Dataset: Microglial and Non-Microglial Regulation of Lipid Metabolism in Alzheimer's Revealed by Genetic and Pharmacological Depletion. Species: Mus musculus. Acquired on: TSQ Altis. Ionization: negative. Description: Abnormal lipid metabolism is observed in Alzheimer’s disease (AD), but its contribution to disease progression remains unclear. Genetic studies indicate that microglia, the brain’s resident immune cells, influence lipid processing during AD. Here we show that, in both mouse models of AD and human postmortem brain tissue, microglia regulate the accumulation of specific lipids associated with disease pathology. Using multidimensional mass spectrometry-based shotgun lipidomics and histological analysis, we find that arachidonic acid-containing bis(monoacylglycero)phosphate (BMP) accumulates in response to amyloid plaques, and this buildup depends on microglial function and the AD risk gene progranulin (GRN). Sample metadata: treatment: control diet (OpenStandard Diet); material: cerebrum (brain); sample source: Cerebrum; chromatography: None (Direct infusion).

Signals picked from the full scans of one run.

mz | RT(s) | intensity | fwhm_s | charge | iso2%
662.1 | 44 | 6.1e4 | 11 | - | -
677.3 | 44 | 5.8e4 | 15 | - | -
627.7 | 44 | 5.8e4 | 20 | - | -
652.0 | 44 | 5.5e4 | 10 | - | -
681.4 | 44 | 5.4e4 | 25 | - | -
894.8 | 44 | 5.4e4 | 7 | - | -
705.6 | 44 | 5.0e4 | 7 | - | -
872.8 | 44 | 5.0e4 | 6 | - | -
703.3 | 44 | 5.0e4 | 9 | - | -
820.0 | 44 | 4.9e4 | 8 | - | -
879.4 | 44 | 4.8e4 | 14 | - | -
871.8 | 44 | 4.8e4 | 6 | - | -
992.1 | 44 | 4.8e4 | 17 | - | -
827.4 | 44 | 4.7e4 | 7 | - | -
904.5 | 44 | 4.6e4 | 24 | - | -
765.4 | 44 | 4.6e4 | 20 | - | -
940.3 | 44 | 4.3e4 | 23 | - | -
867.7 | 44 | 4.2e4 | 19 | - | -
982.9 | 44 | 3.8e4 | 4 | - | -
982.2 | 44 | 3.6e4 | 7 | - | -
871.1 | 44 | 3.6e4 | 5 | - | -
972.3 | 44 | 3.3e4 | 4 | - | -
996.2 | 44 | 3.2e4 | 12 | - | -
990.2 | 44 | 3.2e4 | 11 | 1 | -
862.0 | 44 | 3.0e4 | 14 | - | -
684.5 | 45 | 7.4e4 | 12 | - | -
712.6 | 45 | 7.2e4 | 10 | - | -
721.6 | 45 | 7.0e4 | 28 | - | -
717.1 | 45 | 6.6e4 | 3 | - | -
822.4 | 45 | 6.5e4 | 7 | - | -
699.5 | 45 | 6.1e4 | 15 | - | -
646.3 | 45 | 5.9e4 | 11 | - | -
613.7 | 45 | 5.8e4 | 14 | - | -
740.7 | 45 | 5.2e4 | 5 | - | -
644.0 | 45 | 4.8e4 | 28 | - | -
875.9 | 45 | 4.6e4 | 9 | - | -
919.6 | 45 | 4.6e4 | 10 | - | -
856.6 | 45 | 4.5e4 | 14 | - | -
675.4 | 45 | 4.2e4 | 10 | - | -
941.8 | 45 | 4.1e4 | 18 | - | -
